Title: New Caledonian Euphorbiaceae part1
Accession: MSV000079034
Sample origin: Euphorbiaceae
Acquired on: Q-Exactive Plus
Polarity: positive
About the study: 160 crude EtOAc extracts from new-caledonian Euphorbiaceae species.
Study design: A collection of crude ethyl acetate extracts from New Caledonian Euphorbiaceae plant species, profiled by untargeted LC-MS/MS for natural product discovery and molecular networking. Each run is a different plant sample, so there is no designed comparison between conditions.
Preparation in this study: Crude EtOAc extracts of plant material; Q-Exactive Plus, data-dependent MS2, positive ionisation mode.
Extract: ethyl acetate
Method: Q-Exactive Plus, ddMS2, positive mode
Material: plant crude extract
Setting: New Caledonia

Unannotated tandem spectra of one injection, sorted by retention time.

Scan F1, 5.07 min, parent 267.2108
strong (>30%): 267.2107
medium (5-30%): 81.0704 95.0860 145.1013 157.1011 159.1168 171.1169 185.1325 197.1326 199.1482 211.1483 225.1637
weak (<5%): 67.0549 69.0705 83.0861 93.0704 105.0701 107.0859 109.1016 119.0857 121.1013 131.0856 133.1013 143.0855 147.1169 155.0849 161.1325 169.1012 173.1326 183.1173 187.1481 212.1530 226.1675 239.1792 249.1644 252.1875

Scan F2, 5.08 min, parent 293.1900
strong (>30%): 85.0653 209.1325 223.1482 249.1637 250.1710 293.1898
medium (5-30%): 63.9926 63.9963 71.0498 81.0705 93.0702 105.0701 119.0856 143.0857 155.0855 157.1013 169.1014 181.1016 183.1178 193.1013 195.1169 207.1166 208.1242 219.1170 221.1324 224.1513 233.1320 235.1482 237.1269 246.1417 247.1484 251.1439 251.1790 260.1561 265.1590 275.1795

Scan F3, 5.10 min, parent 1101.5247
strong (>30%): 489.1937 979.4861
medium (5-30%): 961.4760 980.4893 1101.5237
weak (<5%): 490.1969

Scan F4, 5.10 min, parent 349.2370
strong (>30%): 57.0342 67.0547 79.0547 81.0703 91.0545 93.0702 95.0858 105.0700 107.0858 119.0855 121.1012 131.0855 133.1011 145.1012 219.1741
medium (5-30%): 55.0550 69.0704 83.0858 85.0651 95.0494 97.0650 99.0443 107.0492 109.0649 109.1013 111.0806 117.0698 123.0803 135.0803 135.1165 147.1167 159.1166 173.1330 201.1637 220.1773 275.2000

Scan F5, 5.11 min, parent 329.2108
strong (>30%): 81.0704 85.0653 107.0858 119.0856 145.1012 157.1012 171.1165 203.1428 223.1480 251.1793 267.2097 293.1898 311.2006 329.2105
medium (5-30%): 79.0546 93.0702 95.0858 105.0700 121.1012 131.0853 133.1012 137.0960 143.0855 149.0960 159.1170 169.1010 185.1319 195.1161 199.1479 209.1327 211.1476 231.1371 249.1637 265.1951 269.1898 283.2056

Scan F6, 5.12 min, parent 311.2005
strong (>30%): 81.0703 157.1009 209.1323 223.1479 249.1632 250.1707 251.1426 251.1788 265.1945 275.1793 293.1897 311.2000
medium (5-30%): 85.0652 93.0702 95.0859 105.0701 107.0856 119.0856 131.0856 143.0855 145.1010 159.1168 169.1011 171.1167 181.1013 183.1169 195.1166 199.1482 207.1164 221.1323 225.1270 227.1424 235.1480 241.1578 253.1595 269.1893

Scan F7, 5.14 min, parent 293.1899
strong (>30%): 85.0653 209.1324 223.1480 249.1636 250.1710 293.1891
medium (5-30%): 67.0548 69.0705 71.0498 81.0704 93.0703 95.0857 105.0701 107.0859 119.0857 131.0858 133.1012 143.0855 145.1012 155.0854 157.1012 169.1010 181.1014 193.1012 195.1166 207.1172 219.1168 221.1324 233.1326 235.1479 237.1278 251.1441 251.1783 260.1559 275.1764 275.2020

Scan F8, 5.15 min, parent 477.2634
strong (>30%): 131.0491
medium (5-30%): 69.0339 81.0703 85.0651 93.0703 103.0542 105.0699 107.0857 109.1014 113.0599 119.0857 121.0651 121.1011 133.1011 145.1012 147.1164 157.1011 159.1165 169.1006 171.1172 185.1325 199.1480 203.1433 209.1324 211.1481 223.1476 249.1633 251.1789 265.1944 267.2103 269.1901 293.1894 311.2002
weak (<5%): 95.0856 97.0649 131.0856

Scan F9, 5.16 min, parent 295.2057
strong (>30%): 81.0703 85.0652 157.1010 221.1322 251.1791 277.1945 295.2052
medium (5-30%): 67.0548 71.0497 93.0702 95.0858 105.0700 107.0858 119.0855 131.0854 133.1010 143.0854 145.1009 155.0853 159.1167 169.1010 171.1166 181.1011 183.1167 195.1167 197.1322 207.1166 209.1322 211.1479 215.1429 223.1477 225.1636 235.1476 237.1634 252.1862 253.1940

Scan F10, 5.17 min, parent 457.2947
strong (>30%): 69.0341 95.0495 113.0599
medium (5-30%): 59.0498 67.0548 85.0653 127.0754 145.0858 157.1012 295.2053
weak (<5%): 71.0497 107.0858

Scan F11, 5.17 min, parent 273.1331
strong (>30%): 97.0651
medium (5-30%): 55.0184 57.0342 59.0499 67.0548 69.0341 69.0705 71.0497 75.0446 79.0548 81.0340 81.0704 83.0496 85.0288 85.0653 87.0445 91.0546 93.0703 95.0495 99.0443 101.0599 105.0699 109.0649 111.0442 113.0599 121.0650 125.0597 127.0392 131.0703 135.0804 137.0597 141.0543 151.0753 153.0547 153.0913 209.1167

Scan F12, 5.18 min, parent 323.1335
strong (>30%): 85.0288
medium (5-30%): 57.0341 59.0498 71.0495 85.0652 99.0443 249.0910
weak (<5%): 87.0445

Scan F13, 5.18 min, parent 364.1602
strong (>30%): 85.0288 126.0550 202.1073
medium (5-30%): 60.0451 61.0291 69.0341 75.0445 81.0339 83.0496 84.0448 87.0444 91.0393 91.0546 95.0494 97.0287 99.0443 101.0600 102.0550 109.0287 110.0603 111.0442 112.0397 115.0755 125.0597 127.0389 128.0705 143.0703 145.0494 170.0811 203.1113
weak (<5%): 57.0706 73.0288 73.0653 86.0603 169.0495 256.2646

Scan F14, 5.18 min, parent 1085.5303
strong (>30%): 489.1942 963.4921
medium (5-30%): 490.1979 945.4812 964.4948 1085.5284

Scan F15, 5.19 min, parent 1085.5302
strong (>30%): 489.1945 963.4931 964.4961
medium (5-30%): 85.0289 490.1980 945.4828 946.4825 965.4996
weak (<5%): 1085.5295

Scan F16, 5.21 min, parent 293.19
strong (>30%): 85.0653 157.1012 209.1324 223.1481 235.1478 249.1637 250.1711 275.1790 293.1878
medium (5-30%): 67.0548 69.0705 71.0498 81.0704 93.0701 95.0497 105.0700 107.0859 119.0858 143.0856 145.1013 155.0853 169.1016 181.1012 193.1018 195.1172 207.1173 219.1169 221.1327 224.1514 233.1329 237.1278 246.1400 247.1486 251.1426 251.1781 260.1552

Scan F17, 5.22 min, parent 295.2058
strong (>30%): 81.0703 85.0652 157.1010 211.1480 221.1322 225.1637 251.1791 295.2052
medium (5-30%): 63.8978 67.0548 71.0497 93.0702 95.0858 105.0700 107.0857 109.1012 119.0855 121.1014 131.0855 133.1013 143.0853 145.1010 155.0852 159.1168 169.1010 171.1167 183.1167 195.1165 197.1323 209.1322 215.1428 223.1483 235.1475 237.1638 252.1863 277.1942

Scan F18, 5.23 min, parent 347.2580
strong (>30%): 95.0859 101.0599 107.0858 111.0806 119.0856 121.1012 133.1012 135.1169 139.0753 147.1167 203.1794
medium (5-30%): 55.0550 69.0703 81.0704 83.0498 83.0860 93.0703 105.0702 109.1013 123.0805 123.1170 125.0965 129.0545 131.0855 145.1013 149.1325 157.1009 159.1168 161.1322 163.1482 173.1322 187.1480 191.1794 201.1637 251.1792 329.2480

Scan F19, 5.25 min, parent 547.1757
strong (>30%): 349.1222
medium (5-30%): 91.0548 105.0339 131.0493 195.0803 261.0909 289.0862 350.1252 377.1175 395.1279 483.1576

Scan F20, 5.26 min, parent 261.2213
strong (>30%): 67.0548 79.0547 81.0704 93.0703 95.0859 107.0858 109.1014 121.1013 135.1168 149.1324 161.1325 163.1480 243.2106 261.2212
medium (5-30%): 55.0549 57.0706 69.0705 83.0860 85.0652 91.0546 99.0807 105.0702 117.0700 119.0857 123.1169 131.0856 133.1013 145.1011 147.1168 159.1169 173.1324 175.1479 177.1637 187.1481 201.1637 244.2141

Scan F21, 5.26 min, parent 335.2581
strong (>30%): 57.0342 67.0548 81.0704 93.0703 95.0859 107.0858 109.1014 121.1013 135.1168 149.1324 261.2214
medium (5-30%): 55.0549 69.0704 79.0547 83.0860 91.0548 97.1016 105.0702 119.0856 123.1168 131.0856 133.1012 137.1326 145.1011 147.1166 159.1166 161.1326 163.1481 173.1323 175.1484 187.1481 243.2108 335.2580
weak (<5%): 85.0653 96.0891 201.1642

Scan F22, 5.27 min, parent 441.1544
strong (>30%): 343.0444 358.0679 373.0915
medium (5-30%): 312.0624 340.0576 344.0479 357.0604 374.0949

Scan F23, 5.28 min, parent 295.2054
strong (>30%): 81.0704 85.0652 157.1012 251.1788 277.1947 295.2053
medium (5-30%): 67.0547 69.0704 71.0497 83.0859 93.0702 95.0858 105.0701 107.0860 109.1011 119.0856 133.1013 143.0854 145.1010 155.0850 159.1170 169.1010 171.1168 183.1169 195.1169 197.1319 207.1167 209.1323 211.1482 215.1432 221.1324 225.1640 235.0751 235.1478 237.1631 252.1835

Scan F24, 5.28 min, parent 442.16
strong (>30%): 343.0445 358.0677 373.0915 374.0948
medium (5-30%): 312.0625 340.0574 341.0608 344.0478 357.0601 359.0713 375.0972

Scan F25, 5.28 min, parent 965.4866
strong (>30%): 327.1414 817.4341
medium (5-30%): 97.0650 799.4240 818.4374
weak (<5%): 69.0340 85.0288

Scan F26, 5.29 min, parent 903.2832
strong (>30%): 379.0422 395.0736
medium (5-30%): 365.0263 380.0483 393.0574
weak (<5%): 463.1340

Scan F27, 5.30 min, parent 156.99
strong (>30%): 115.9642
medium (5-30%): 74.9380 92.9484 97.0079 106.9922 125.0026 133.9746

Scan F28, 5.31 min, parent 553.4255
strong (>30%): 55.0549 67.0548 69.0705 81.0703 83.0859 93.0702 95.0859 105.0702 107.0858 109.1014 119.0857 121.1013 131.0855 133.1012 143.0855 145.1011 147.1168 157.1010 159.1169 171.1165 173.1324 185.1323 199.1482 553.4233
medium (5-30%): 79.0547 97.1015 129.0698 135.1166 161.1326 169.1012 183.1169 187.1480 197.1325 213.1631 227.1793 341.2475

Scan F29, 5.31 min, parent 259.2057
strong (>30%): 105.0702 117.0701 119.0857 131.0856 133.1012 145.1011 147.1168 159.1168 173.1324 185.1324 259.2055
medium (5-30%): 55.0549 63.9521 63.9559 67.0548 69.0704 79.0547 81.0704 83.0860 91.0546 93.0703 95.0859 107.0859 109.1014 121.1011 129.0699 135.1170 143.0855 157.1012 160.1202 161.1325 171.1167 175.1479 187.1482 199.1479 241.1947

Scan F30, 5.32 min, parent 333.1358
strong (>30%): 131.0003 169.0155 174.9898 177.0207 185.0105 189.0055 199.0260 203.0208 315.1628
medium (5-30%): 56.9653 140.9843 143.0001 155.0002 157.0156 165.0205 167.0000 170.9947 179.0357 181.0153 182.9951 183.0311 186.9899 191.0363 193.0154 194.9951 195.0313 197.0102 201.0049 203.0371 205.0519 209.0103 211.0260 215.0198 217.0529 223.0263 225.0420

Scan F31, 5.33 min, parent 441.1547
strong (>30%): 343.0445 358.0680 373.0915
medium (5-30%): 64.0628 131.0491 312.0621 340.0573 344.0492 357.0584 359.0699 374.0948
weak (<5%): 223.1484

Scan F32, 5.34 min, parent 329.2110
strong (>30%): 63.9933 63.9970 81.0704 85.0654 93.0702 95.0858 105.0703 107.0857 119.0856 121.1014 131.0857 133.1016 135.0804 145.1013 157.1017 159.1169 195.1169 199.1486 203.1429 209.1326 223.1478 251.1788 293.1897 311.2009 329.2116
medium (5-30%): 67.0548 79.0547 91.0546 143.0855 151.1114 169.1012 183.1168 211.1477 225.1637 265.1946 269.1893

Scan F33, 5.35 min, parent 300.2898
strong (>30%): 58.0658 104.0709 300.2896
medium (5-30%): 57.0706 71.0861 282.2787
weak (<5%): 69.0704 81.0703 85.1019 95.0859 252.2685 264.2690

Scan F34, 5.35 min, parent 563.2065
strong (>30%): 91.0546 131.0491 337.1219
medium (5-30%): 105.0337 121.0284 195.0803 249.0908 259.0751 338.1265 349.1216 350.1255 351.1346 377.1187 379.1325 411.1599 471.1582
weak (<5%): 103.0545 217.1008 231.0814 261.0909 393.1088

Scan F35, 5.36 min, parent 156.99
strong (>30%): 115.9642
medium (5-30%): 74.9380 92.9484 97.0079 106.9922 125.0025 133.9746

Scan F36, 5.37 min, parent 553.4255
strong (>30%): 55.0549 67.0548 69.0705 81.0703 83.0859 93.0702 95.0859 105.0701 107.0857 109.1013 119.0857 121.1011 131.0855 133.1012 135.1169 143.0854 145.1012 147.1168 157.1012 159.1166 171.1164 173.1326 183.1167 185.1321 197.1326 199.1481 213.1628 553.4250
medium (5-30%): 79.0547 117.0695 161.1324 169.1009 187.1481 327.2307 341.2478 369.2775

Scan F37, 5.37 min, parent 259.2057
strong (>30%): 105.0701 117.0700 119.0857 131.0855 133.1012 143.0856 145.1010 147.1167 159.1168 171.1165 173.1324 185.1323 259.2054
medium (5-30%): 55.0549 57.0705 58.0658 67.0548 69.0705 79.0546 81.0704 83.0860 91.0547 93.0703 95.0859 107.0858 109.1016 121.1014 129.0696 135.1165 157.1011 160.1205 161.1322 199.1479 213.1635 241.1944

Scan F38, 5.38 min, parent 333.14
strong (>30%): 174.9899 185.0105 189.0055 199.0260 203.0208 315.1628
medium (5-30%): 60.0449 131.0001 140.9843 143.0002 154.9996 157.0160 163.0049 165.0207 167.0000 169.0157 170.9949 177.0206 179.0362 181.0158 182.9950 183.0310 186.9896 191.0367 193.0154 195.0314 197.0107 201.0053 203.0373 205.0524 207.0311 209.0104 211.0257 215.0208 221.0467 223.0256

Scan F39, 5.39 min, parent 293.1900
strong (>30%): 85.0652 157.1009 209.1322 223.1481 235.1477 249.1637 250.1711 251.1786 293.1872
medium (5-30%): 67.0548 69.0341 71.0497 81.0704 93.0703 95.0859 105.0702 107.0857 119.0857 131.0854 143.0853 145.1012 155.0855 169.1015 181.1015 183.1166 193.1012 195.1168 207.1169 208.1241 221.1324 224.1517 233.1326 237.1276 247.1481 260.1553 275.1782

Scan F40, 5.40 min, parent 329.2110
strong (>30%): 81.0704 85.0651 107.0858 119.0856 131.0855 145.1011 157.1010 159.1169 171.1166 199.1480 203.1426 209.1322 223.1481 251.1791 267.2107 269.1897 293.1897 311.2003 329.2106
medium (5-30%): 79.0549 93.0701 95.0859 105.0702 121.1011 143.0854 149.0962 169.1011 183.1169 185.1326 195.1168 211.1481 231.1374 249.1638 265.1945 275.1793 283.2055
